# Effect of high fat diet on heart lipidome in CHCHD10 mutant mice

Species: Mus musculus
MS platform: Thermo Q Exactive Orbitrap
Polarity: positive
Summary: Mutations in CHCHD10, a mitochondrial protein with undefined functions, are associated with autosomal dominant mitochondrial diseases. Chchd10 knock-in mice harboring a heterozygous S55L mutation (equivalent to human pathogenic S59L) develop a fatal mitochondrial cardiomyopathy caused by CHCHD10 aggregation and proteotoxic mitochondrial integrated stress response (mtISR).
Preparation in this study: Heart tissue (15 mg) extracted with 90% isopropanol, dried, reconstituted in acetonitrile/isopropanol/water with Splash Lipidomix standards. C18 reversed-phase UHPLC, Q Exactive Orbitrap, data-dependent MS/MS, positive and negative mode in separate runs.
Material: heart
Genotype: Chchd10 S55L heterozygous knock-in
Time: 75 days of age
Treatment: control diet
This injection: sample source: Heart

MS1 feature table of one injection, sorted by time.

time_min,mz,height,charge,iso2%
21.13,942.7230,1.9e5,-,-
21.14,848.6377,1.4e6,1,-
21.14,1061.7831,6.6e5,1,20
21.14,1136.8013,5.8e5,1,39
21.14,1140.9223,5.6e5,1,-
21.14,618.5454,5.3e5,1,-
21.14,1126.9057,4.5e5,1,-
21.14,623.5007,4.3e5,1,-
21.14,1171.1404,3.5e5,-,-
21.14,630.6173,3.0e5,-,-
21.14,650.6178,2.9e5,-,-
21.14,922.6558,2.7e5,-,-
21.14,1084.8553,2.1e5,-,-
21.14,544.5453,2.1e5,-,-
21.14,639.4744,2.0e5,-,-
21.14,1098.8703,1.9e5,-,-
21.16,628.5632,3.9e6,1,10
21.16,792.6689,1.5e6,1,17
21.16,800.6531,6.3e5,-,-
21.16,852.6839,5.4e5,-,-
21.16,764.6378,4.0e5,1,-
21.16,805.5926,3.7e5,-,-
21.16,369.3512,2.3e5,-,-
21.16,693.6601,1.9e5,-,-
21.18,849.6808,7.2e5,1,-
21.18,744.5892,3.4e5,1,-
21.20,830.6625,3.1e6,1,-
21.20,804.6468,2.3e6,1,-
21.20,615.5896,2.9e5,-,-
21.22,811.6644,1.3e6,1,-
21.22,880.6776,6.0e5,-,-
21.22,855.6924,2.5e5,-,-
21.22,570.4572,1.8e5,-,-
21.24,822.6226,1.7e6,1,-
21.24,833.7096,1.5e6,1,13
21.24,698.5921,8.1e5,1,-
21.24,604.6020,6.3e5,1,-
21.24,633.6011,3.7e5,-,-
21.26,766.6546,2.9e6,1,14
21.26,839.6388,2.0e6,1,23
21.26,908.6430,1.7e6,1,14
21.26,891.6558,7.1e5,1,-
21.26,824.1671,5.1e5,-,-
21.26,622.6130,3.4e5,-,-
21.26,993.6211,2.9e5,-,-
21.26,1010.7524,2.8e5,-,-
21.26,883.6238,2.7e5,-,-
21.26,735.5721,2.5e5,-,-
21.26,703.5472,2.3e5,-,-
21.26,682.6335,2.3e5,-,-
21.26,474.4021,2.3e5,-,-
21.26,724.6080,2.0e5,-,-
21.28,774.6367,8.7e5,1,-
21.28,553.3894,4.8e5,1,-
21.28,881.6246,3.9e5,-,-
21.28,881.6800,3.2e5,1,-
21.28,860.6376,3.0e5,1,91
21.28,920.7070,2.8e5,-,-
21.28,754.6544,2.8e5,-,-
21.28,806.5675,2.4e5,-,-
21.28,900.6017,2.0e5,-,-
21.30,714.6038,8.3e5,1,-
21.30,704.6174,7.6e5,1,-
21.30,1160.0023,5.5e5,1,-
21.30,878.6985,5.3e5,1,-
21.30,806.6081,3.2e5,-,-
21.30,718.6345,2.6e5,-,-
21.30,822.6728,2.4e5,-,-
21.32,627.5346,2.6e6,1,-
21.32,1186.0175,2.4e6,1,32
21.32,607.4697,2.3e6,1,11
21.32,361.2733,1.5e6,1,-
21.32,1184.8051,6.6e5,1,-
21.32,1189.7627,6.2e5,1,-
21.32,784.6223,5.6e5,-,-
21.32,752.5052,5.6e5,-,-
21.32,671.5593,3.7e5,-,-
21.32,691.6056,3.6e5,-,-
21.32,832.6201,3.0e5,1,-
21.32,269.2260,2.4e5,-,-
21.32,676.4725,2.4e5,-,-
21.32,512.4154,2.0e5,-,-
21.34,693.5420,1.5e6,1,-
21.34,1167.7801,7.1e5,1,33
21.34,569.5137,6.2e5,1,-
21.34,830.6030,3.8e5,1,-
21.34,666.5821,3.1e5,-,-
21.34,655.6063,2.7e5,-,-
21.34,800.6742,2.2e5,-,-
21.36,646.5761,3.7e6,1,13
21.36,912.7063,2.7e6,1,22
21.36,808.6200,1.6e6,1,-
21.36,655.5649,1.2e6,1,-
21.36,702.4888,1.0e6,1,-
21.36,895.6790,9.0e5,1,-
21.36,917.6624,6.1e5,-,-
21.36,287.2366,5.3e5,-,-
21.36,677.5465,4.2e5,1,-
21.36,746.3254,3.8e5,1,-
21.36,735.0618,2.2e5,-,-
21.36,611.1844,1.9e5,-,-
21.36,710.5194,1.9e5,-,-
21.38,651.5317,2.3e6,1,9
21.38,856.6774,1.9e6,1,20
21.38,725.3958,1.8e6,1,-
21.38,672.5912,1.1e6,1,-
21.38,918.6984,1.1e6,1,-
21.38,620.5601,4.5e5,-,-
21.38,735.5144,3.4e5,-,-
21.38,625.5160,3.3e5,-,-
21.38,679.4807,3.2e5,-,-
21.38,535.5083,2.9e5,-,-
21.38,388.2921,2.7e5,-,-
21.38,672.5638,2.1e5,-,-
21.40,621.5447,3.7e6,1,9
21.40,654.6032,5.6e5,-,-
21.40,711.5142,4.3e5,-,-
21.40,712.6081,4.2e5,1,-
21.40,675.4687,3.2e5,-,-
21.40,636.4880,3.1e5,-,-
21.40,482.4049,3.1e5,-,-
21.40,606.5451,2.5e5,-,-
21.42,728.5041,8.7e5,1,-
21.42,852.6836,5.2e5,1,-
21.42,798.6343,3.5e5,-,-
21.42,701.4852,2.5e5,-,-
21.44,1056.8283,7.5e5,-,-
21.44,1042.8135,3.7e5,1,-
21.44,854.6974,2.5e5,-,-
21.44,766.5350,2.3e5,1,-
21.44,591.5818,2.3e5,-,-
21.44,861.6767,2.1e5,-,-
21.46,1070.8433,2.6e6,1,25
21.46,575.5018,4.5e5,-,-
21.46,365.3046,3.4e5,-,-
21.46,649.5153,3.3e5,1,-
21.46,1072.3272,3.2e5,-,-
21.46,1070.3272,2.8e5,-,-
21.46,373.3214,1.9e5,-,-
21.48,746.6069,1.2e6,1,-
21.48,387.2889,9.2e5,-,-
21.48,1140.9222,5.6e5,1,-
21.48,1075.7980,5.1e5,1,-
21.48,1185.0713,2.8e5,-,-
21.48,790.5342,2.1e5,-,-
21.50,974.7493,2.2e6,1,18
21.50,670.5452,1.6e6,1,-
21.50,644.5592,1.1e6,1,-
21.50,1193.7959,1.1e6,1,-
21.50,1154.9374,1.1e6,1,30
21.50,1089.8142,7.7e5,1,25
21.50,810.6374,5.7e5,1,-
21.50,1126.9035,3.6e5,1,-
21.50,648.5629,3.0e5,-,-
21.50,1112.8862,2.5e5,-,-
21.50,772.6566,2.5e5,-,-
21.50,812.6947,2.0e5,-,-
21.52,632.5375,2.8e6,1,13
21.52,681.6856,2.1e6,1,14
21.52,666.5945,1.4e6,-,-
21.52,558.5607,1.4e6,1,-
21.52,996.7308,1.2e6,1,26
21.52,652.6347,1.0e6,1,-
21.52,1168.9530,9.6e5,1,33
21.52,685.5176,7.7e5,1,-
21.52,610.5923,5.7e5,1,-
21.52,552.5718,5.4e5,1,-
21.52,701.5415,4.9e5,1,-
21.52,753.5721,4.1e5,-,-
21.52,264.2682,4.0e5,-,-
21.52,367.3203,4.0e5,-,-
21.52,834.6363,3.7e5,-,-
21.52,670.5752,3.3e5,1,-
21.52,263.2366,2.7e5,-,-
21.52,956.7395,2.2e5,-,-
21.52,694.6337,2.0e5,-,-
21.54,747.7326,3.1e6,1,13
21.54,684.5689,2.7e6,1,-
21.54,695.7013,2.6e6,1,14
21.54,733.7169,2.0e6,1,13
21.54,1188.1558,1.6e6,1,32
21.54,638.6164,1.5e6,1,20
21.54,578.6591,1.4e6,1,14
21.54,690.6495,1.4e6,1,-
21.54,704.6651,8.7e5,1,-
21.54,680.6180,8.2e5,1,-
21.54,746.6402,7.9e5,1,-
21.54,719.7016,7.0e5,1,-
21.54,667.6676,5.4e5,-,-
21.54,705.4969,2.1e5,-,-
21.56,605.5483,2.4e6,1,10
21.56,579.5346,1.8e6,1,-
21.56,601.5169,1.1e6,1,-
21.56,561.5239,1.0e6,1,-
21.56,622.5765,8.8e5,1,-
21.56,596.5612,6.0e5,-,-
21.56,599.5029,3.5e5,-,-
21.56,1195.0887,3.5e5,1,-
21.58,758.6048,2.5e6,1,-
21.58,1052.7878,1.6e6,1,28
21.58,752.6391,4.9e5,1,-
21.58,754.5726,4.4e5,1,-
21.58,786.6796,3.7e5,-,-
21.58,828.6853,3.2e5,-,-
21.58,727.5566,3.2e5,1,-
21.58,626.6075,2.2e5,-,-
21.58,1079.7255,2.0e5,-,-
21.58,802.5695,1.9e5,-,-
21.60,841.7147,2.2e6,1,14
21.60,579.5852,1.3e6,1,-
21.60,1057.7432,6.6e5,1,-
21.60,726.6236,5.8e5,1,-
21.60,781.5908,4.1e5,-,-
21.60,808.6617,2.7e5,-,-
21.62,658.5526,2.7e6,1,17
21.62,721.7170,2.3e6,1,16
21.62,707.7016,2.1e6,1,14
21.62,732.5888,1.5e6,1,-
21.62,693.6856,7.0e5,1,-
21.62,584.5762,6.8e5,1,-
21.62,840.6440,5.8e5,1,-
21.62,714.6043,5.4e5,1,-
21.62,863.6959,3.3e5,1,-
21.62,262.2524,2.9e5,-,-
21.62,916.6769,2.6e5,-,-
21.62,790.6688,2.3e5,-,-
21.62,921.7115,2.1e5,-,-
21.62,680.7033,2.1e5,-,-
21.62,786.6322,1.9e5,-,-
21.64,803.6990,3.4e6,1,15
21.64,894.6932,3.1e6,1,27
21.64,693.5421,2.3e6,1,-
21.64,678.6501,1.2e6,1,-
21.64,655.5651,1.1e6,1,-
21.64,830.7065,8.8e5,1,-
21.64,874.6527,8.8e5,1,-
21.64,709.5154,7.7e5,-,-
21.64,866.6595,7.1e5,1,-
21.64,852.6870,7.1e5,1,-
21.64,1027.7753,4.1e5,-,-
21.64,774.6359,4.1e5,1,-
21.64,671.5583,3.2e5,1,-
21.66,664.6325,1.7e6,1,-
21.66,780.6692,1.1e6,1,24
21.66,389.3451,2.6e5,-,-
21.66,769.6313,2.6e5,-,-
21.68,895.6391,5.5e5,1,-
21.68,825.6793,3.8e5,1,-
21.68,836.6383,3.7e5,-,-
21.68,880.1712,3.0e5,2,-
21.68,785.6235,2.7e5,-,-
21.68,899.6514,2.4e5,-,-
21.68,930.7746,2.3e5,-,-
21.68,916.6377,2.1e5,-,-
21.68,1166.8221,2.0e5,-,-
21.68,667.5042,1.9e5,-,-
21.70,853.6540,3.6e6,1,21
21.70,838.1821,1.1e6,1,-
21.70,905.6687,9.0e5,1,-
21.70,876.6476,4.8e5,1,-
21.70,1024.7644,4.5e5,1,102
21.70,734.6016,3.9e5,-,-
21.70,914.6171,3.3e5,1,-
21.70,710.5195,3.1e5,-,-
21.70,1024.6142,3.0e5,1,-
21.70,904.7585,2.8e5,1,-
21.70,806.5674,2.4e5,-,-
21.70,743.7038,2.3e5,-,-
21.70,290.2685,2.2e5,-,-
21.70,935.6563,1.9e5,-,-
21.70,597.5642,1.9e5,-,-
21.71,922.6585,2.3e6,1,18
21.71,760.6200,1.3e6,1,-
21.71,938.6323,2.8e5,-,-
21.71,1007.6377,2.7e5,1,-
21.71,768.6272,2.6e5,-,-
21.71,598.5581,2.4e5,-,-
21.71,1102.8039,1.9e5,-,-
21.73,647.5589,2.2e6,1,13
21.73,685.5161,2.0e6,1,17
21.73,363.2887,4.9e5,-,-
21.73,783.6070,3.2e5,-,-
21.73,1056.8310,3.0e5,1,-
21.73,706.6348,2.9e5,-,-
21.73,760.6565,2.0e5,-,-
21.73,980.6176,2.0e5,-,-
21.75,740.6396,1.1e6,1,11
21.75,1070.8436,9.2e5,1,27
21.75,676.5865,8.3e5,1,-
21.75,892.6751,6.1e5,1,-
21.75,745.5945,2.8e5,-,-
21.75,1075.7991,2.6e5,-,-
21.75,1126.9067,2.1e5,1,-
21.77,670.5759,1.4e6,1,-
21.77,631.5269,1.1e6,-,-
21.77,651.5317,1.0e6,1,-
21.77,385.2733,6.6e5,1,-
21.77,1103.8314,4.6e5,1,25
21.77,681.5425,4.4e5,1,-
21.77,605.5133,2.8e5,1,-
21.77,691.5049,2.2e5,-,-
21.77,1089.8161,2.1e5,-,-
21.77,565.5198,1.9e5,-,-
21.77,327.2890,1.9e5,-,-
21.79,1098.8751,1.9e6,1,27
21.79,626.5714,1.7e6,1,-
21.79,646.5767,1.5e6,1,-
21.79,766.6552,1.4e6,1,21
21.79,1182.9692,7.9e5,1,32
21.79,1168.9534,5.9e5,1,26
21.79,675.5323,5.0e5,1,-
21.79,850.6737,4.5e5,-,-
21.79,1154.9369,4.4e5,1,38
21.79,1140.9201,4.3e5,1,-
21.79,591.5339,4.2e5,1,-
21.79,797.6261,3.2e5,-,-
21.79,647.5020,2.7e5,-,-
21.79,828.6909,2.6e5,-,-
21.79,600.5546,2.4e5,1,-
21.79,1139.9018,2.3e5,-,-
21.79,850.6291,2.0e5,-,-
21.81,1112.8909,2.6e6,1,30
21.81,666.6389,1.8e6,1,12
21.81,792.6707,1.0e6,1,-
21.81,389.3046,8.8e5,1,-
21.81,688.6209,7.6e5,1,-
21.81,1117.8474,7.0e5,1,28
21.81,1196.9850,5.4e5,1,-
21.81,771.6103,4.0e5,1,-
21.81,810.6822,2.8e5,1,-
21.81,393.2976,2.1e5,-,-
21.83,580.6389,2.7e6,1,9
21.83,785.6699,2.5e5,1,-
21.85,596.5977,2.6e6,1,9
21.85,618.5790,6.9e5,1,-
21.85,776.6147,4.1e5,1,-
21.87,640.6231,1.3e6,1,44
21.87,802.6318,1.2e6,1,17
21.87,852.6472,9.3e5,-,-
21.87,716.6183,4.4e5,1,29
21.87,662.6049,4.3e5,1,-
21.87,824.6136,3.3e5,1,-
21.87,721.5730,2.1e5,1,-
21.89,660.6293,9.3e5,1,-
21.89,657.5431,5.8e5,-,-
21.89,714.6034,3.3e5,-,-
21.91,695.5580,3.4e6,1,11
21.91,655.5664,2.1e6,1,-
21.91,672.5925,1.8e6,1,-
21.91,677.5475,1.4e6,1,-
21.91,711.5320,7.2e5,1,-
21.91,832.6775,5.5e5,1,-
21.91,709.7168,5.2e5,1,-
21.91,682.6110,4.4e5,1,-
21.91,637.5551,3.1e5,-,-
21.91,652.6324,3.0e5,1,-
21.91,693.5189,2.7e5,1,-
21.93,652.5872,1.2e6,1,-
21.93,858.6932,9.7e5,1,20
21.93,797.4540,3.6e5,-,-
21.93,754.5196,1.9e5,-,-
21.95,631.5650,3.4e6,1,12
21.95,653.5477,2.1e6,1,-
21.95,648.5919,2.0e6,1,13
21.95,673.5707,8.5e5,1,-
21.95,628.5506,3.7e5,-,-
21.95,902.7425,2.4e5,1,-
21.97,818.7176,2.0e6,1,-
21.97,721.7172,8.9e5,1,14
21.97,678.6502,8.1e5,1,14
21.97,850.6549,6.9e5,1,-
21.97,736.7348,6.3e5,1,-
21.97,598.5909,3.9e5,1,-
21.97,692.6656,3.3e5,-,-
21.97,1195.8130,2.9e5,-,-
21.97,808.6479,1.8e5,-,-
21.99,794.6857,2.0e6,1,16
21.99,828.6470,5.9e5,1,-
21.99,632.6325,4.0e5,1,-
21.99,707.7021,4.0e5,1,-
21.99,741.5716,3.7e5,1,-
22.01,615.5773,2.6e6,-,-
22.01,1054.8040,1.8e6,1,26
22.01,666.6857,1.6e6,1,11
22.01,652.6731,8.5e5,1,-
22.01,1084.8592,7.9e5,1,23
22.01,851.6965,7.4e5,1,-
22.01,1182.9687,3.8e5,-,-
22.01,1168.9524,3.6e5,-,-
22.01,310.3102,3.0e5,-,-
22.01,638.6572,2.9e5,1,-
22.01,1186.1897,2.6e5,-,-
22.01,1089.8149,2.5e5,1,-
22.01,387.2890,2.3e5,-,-
22.01,361.2732,2.0e5,-,-
22.01,936.6741,2.0e5,-,-
22.01,919.6536,2.0e5,-,-
22.03,1098.8748,1.4e6,1,27
22.03,1059.7590,8.9e5,1,24
22.03,651.6500,5.8e5,-,-
